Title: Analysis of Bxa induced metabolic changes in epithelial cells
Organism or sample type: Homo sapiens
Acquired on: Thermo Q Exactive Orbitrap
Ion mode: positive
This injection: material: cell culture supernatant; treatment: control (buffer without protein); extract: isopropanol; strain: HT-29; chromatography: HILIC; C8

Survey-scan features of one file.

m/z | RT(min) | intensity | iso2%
549.416 | 5.62 | 8.1e4 | -
367.238 | 5.62 | 5.4e4 | -
346.181 | 5.63 | 4.0e4 | -
124.087 | 5.63 | 1.0e5 | -
478.322 | 5.64 | 5.8e4 | -
359.335 | 5.65 | 5.8e4 | -
139.988 | 5.65 | 3.4e4 | -
287.889 | 5.65 | 3.4e4 | -
494.812 | 5.66 | 1.1e5 | -
184.986 | 5.66 | 5.8e4 | -
471.796 | 5.66 | 4.3e4 | -
303.884 | 5.66 | 3.1e4 | -
299.889 | 5.66 | 2.6e4 | -
744.554 | 5.66 | 2.6e4 | -
381.254 | 5.66 | 2.0e5 | -
368.259 | 5.66 | 1.6e5 | -
186.981 | 5.66 | 2.1e4 | -
479.326 | 5.66 | 2.0e4 | -
316.285 | 5.67 | 5.4e4 | -
413.142 | 5.67 | 2.6e4 | -
277.090 | 5.68 | 1.6e5 | 4
295.094 | 5.68 | 1.6e5 | -
335.095 | 5.68 | 8.9e4 | -
332.331 | 5.68 | 4.6e4 | -
250.178 | 5.68 | 3.7e4 | -
356.093 | 5.68 | 3.7e4 | -
486.111 | 5.68 | 3.4e4 | -
313.105 | 5.68 | 2.1e4 | -
535.401 | 5.68 | 2.7e4 | -
494.812 | 5.69 | 1.1e5 | -
444.153 | 5.70 | 3.0e4 | -
272.295 | 5.70 | 1.0e5 | -
260.165 | 5.70 | 2.0e4 | -
375.066 | 5.71 | 4.1e4 | -
334.311 | 5.71 | 3.3e4 | -
420.348 | 5.71 | 3.2e4 | -
266.173 | 5.71 | 2.7e4 | -
289.080 | 5.71 | 2.5e4 | -
122.081 | 5.71 | 2.3e4 | -
524.362 | 5.72 | 2.0e4 | -
366.049 | 5.73 | 2.5e4 | -
192.052 | 5.73 | 2.0e4 | -
494.812 | 5.74 | 1.4e5 | -
471.796 | 5.74 | 4.4e4 | -
536.823 | 5.74 | 2.7e4 | -
492.817 | 5.74 | 2.4e4 | -
304.300 | 5.74 | 3.6e4 | -
392.316 | 5.75 | 6.0e4 | -
571.430 | 5.75 | 5.7e4 | -
374.327 | 5.75 | 2.8e4 | -
414.431 | 5.75 | 2.8e4 | -
288.299 | 5.75 | 2.5e4 | -
590.313 | 5.75 | 2.1e4 | -
288.280 | 5.75 | 3.6e4 | -
214.034 | 5.76 | 2.1e4 | -
283.046 | 5.76 | 2.0e4 | -
84.044 | 5.77 | 1.6e5 | -
302.124 | 5.77 | 5.6e4 | -
687.216 | 5.77 | 4.8e4 | -
394.299 | 5.77 | 4.0e4 | -
354.243 | 5.78 | 7.2e4 | -
386.400 | 5.78 | 3.2e4 | -
404.172 | 5.78 | 3.0e4 | -
344.122 | 5.78 | 2.1e4 | -
299.162 | 5.78 | 4.4e4 | -
288.298 | 5.79 | 5.4e4 | -
321.144 | 5.79 | 2.3e4 | -
231.975 | 5.79 | 2.2e4 | -
346.180 | 5.79 | 1.9e4 | -
313.012 | 5.80 | 5.0e4 | -
334.994 | 5.80 | 3.5e4 | -
186.222 | 5.80 | 3.0e4 | -
276.232 | 5.80 | 2.5e4 | -
289.289 | 5.80 | 3.6e4 | -
426.083 | 5.80 | 1.9e4 | -
392.184 | 5.81 | 2.5e4 | -
368.425 | 5.82 | 1.3e5 | -
271.001 | 5.82 | 9.7e4 | -
260.973 | 5.82 | 9.6e4 | -
131.053 | 5.82 | 6.8e4 | -
262.970 | 5.82 | 3.0e4 | -
314.306 | 5.82 | 3.1e4 | -
557.414 | 5.82 | 2.2e4 | -
334.274 | 5.83 | 2.2e4 | -
166.072 | 5.83 | 8.6e4 | -
344.316 | 5.83 | 2.0e4 | -
280.091 | 5.84 | 7.0e4 | -
366.267 | 5.85 | 7.2e4 | -
388.255 | 5.86 | 9.8e4 | -
260.165 | 5.86 | 2.6e4 | -
225.139 | 5.86 | 2.1e4 | -
383.958 | 5.86 | 2.1e4 | -
140.082 | 5.87 | 3.5e4 | -
340.394 | 5.87 | 2.6e4 | -
72.072 | 5.87 | 2.3e4 | -
303.057 | 5.87 | 9.0e4 | -
286.274 | 5.87 | 7.8e4 | -
316.332 | 5.87 | 2.3e4 | -
540.317 | 5.88 | 4.4e4 | -
269.021 | 5.88 | 2.4e4 | -
